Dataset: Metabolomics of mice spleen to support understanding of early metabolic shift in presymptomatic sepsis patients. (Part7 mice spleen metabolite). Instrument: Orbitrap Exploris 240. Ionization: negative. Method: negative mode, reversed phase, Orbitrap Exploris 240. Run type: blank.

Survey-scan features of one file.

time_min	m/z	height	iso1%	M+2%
8.80	695.138	4.9e4	-	-
8.80	248.922	4.9e4	-	-
8.80	553.876	4.6e4	-	-
8.80	340.203	4.1e4	-	-
8.80	562.179	4.1e4	-	-
8.80	501.275	3.8e4	-	-
8.80	239.067	2.8e4	-	-
8.81	509.235	9.0e4	-	-
8.81	649.132	7.8e4	-	-
8.81	611.155	7.4e4	-	-
8.81	569.306	7.4e4	-	-
8.81	557.198	7.3e4	-	-
8.81	574.145	7.3e4	-	-
8.81	629.219	6.9e4	-	-
8.81	442.166	6.8e4	-	-
8.81	935.513	6.8e4	95	-
8.81	615.194	6.6e4	-	-
8.81	551.198	6.6e4	-	-
8.81	455.313	5.8e4	-	-
8.81	655.166	5.8e4	-	-
8.81	495.267	5.6e4	-	-
8.81	764.132	5.0e4	-	-
8.81	803.091	4.9e4	-	-
8.81	190.923	4.6e4	-	-
8.81	656.164	4.6e4	-	-
8.81	186.934	4.5e4	-	-
8.81	715.163	3.3e4	-	-
8.81	214.926	3.1e4	-	-
8.82	555.239	9.2e4	-	-
8.82	677.239	8.8e4	-	-
8.82	687.193	8.8e4	-	-
8.82	455.188	7.1e4	-	-
8.82	112.988	6.8e4	-	-
8.82	574.224	6.4e4	-	-
8.82	755.181	6.3e4	-	-
8.82	633.226	5.9e4	-	-
8.82	600.236	5.1e4	-	-
8.82	147.939	5.0e4	-	-
8.82	189.940	4.5e4	-	-
8.82	344.864	3.7e4	-	-
8.83	393.249	8.6e4	-	-
8.83	544.204	6.8e4	-	-
8.83	573.218	5.3e4	-	-
8.84	438.129	6.2e4	-	-
8.84	463.890	4.2e4	-	-
8.85	394.152	8.7e4	-	-
8.85	472.109	8.6e4	-	-
8.85	222.950	8.4e4	-	-
8.85	174.926	5.9e4	-	-
8.85	285.940	3.4e4	-	-
8.85	161.884	2.4e4	-	-
8.86	377.162	8.7e4	-	-
8.86	445.149	5.9e4	-	-
8.86	417.850	3.6e4	-	-
8.87	738.768	4.2e4	-	-
8.87	594.838	3.1e4	-	-
8.87	233.890	3.0e4	-	-
8.89	219.951	8.3e4	-	-
8.89	318.798	4.4e4	-	-
8.89	474.780	3.3e4	-	-
8.89	172.894	3.3e4	-	-
8.89	325.906	3.2e4	-	-
8.90	171.886	4.4e4	-	-
8.90	308.863	3.7e4	-	-
8.90	119.033	2.9e4	-	-
8.91	117.000	3.5e4	-	-
8.91	606.788	2.5e4	-	-
8.92	393.894	5.2e4	-	-
8.92	464.803	4.0e4	-	-
8.92	398.887	3.2e4	-	-
8.92	793.691	3.2e4	-	-
8.92	406.862	2.7e4	-	-
8.93	544.998	7.9e4	-	-
8.93	530.025	4.3e4	-	-
8.93	358.841	4.0e4	-	-
8.93	162.934	3.8e4	-	-
8.93	309.857	3.6e4	-	-
8.93	187.098	3.4e4	-	-
8.93	488.778	3.0e4	-	-
8.93	261.881	2.7e4	-	-
8.93	185.875	2.6e4	-	-
8.93	507.876	2.3e4	-	-
8.94	165.844	5.6e4	-	-
8.94	312.836	5.0e4	-	-
8.94	114.949	3.8e4	-	-
8.94	426.829	3.8e4	-	-
8.94	673.742	3.8e4	-	-
8.94	357.922	3.5e4	-	-
8.94	330.899	3.4e4	-	-
8.94	369.878	3.4e4	-	-
8.94	275.879	3.1e4	-	-
8.94	355.849	3.0e4	-	-
8.94	235.827	2.9e4	-	-
8.94	222.841	2.8e4	-	-
8.94	182.902	2.6e4	-	-
8.94	102.957	2.6e4	-	-
8.95	102.934	7.7e4	-	-
8.95	515.131	5.3e4	-	-
8.95	271.874	3.5e4	-	-
8.95	657.717	3.5e4	-	-
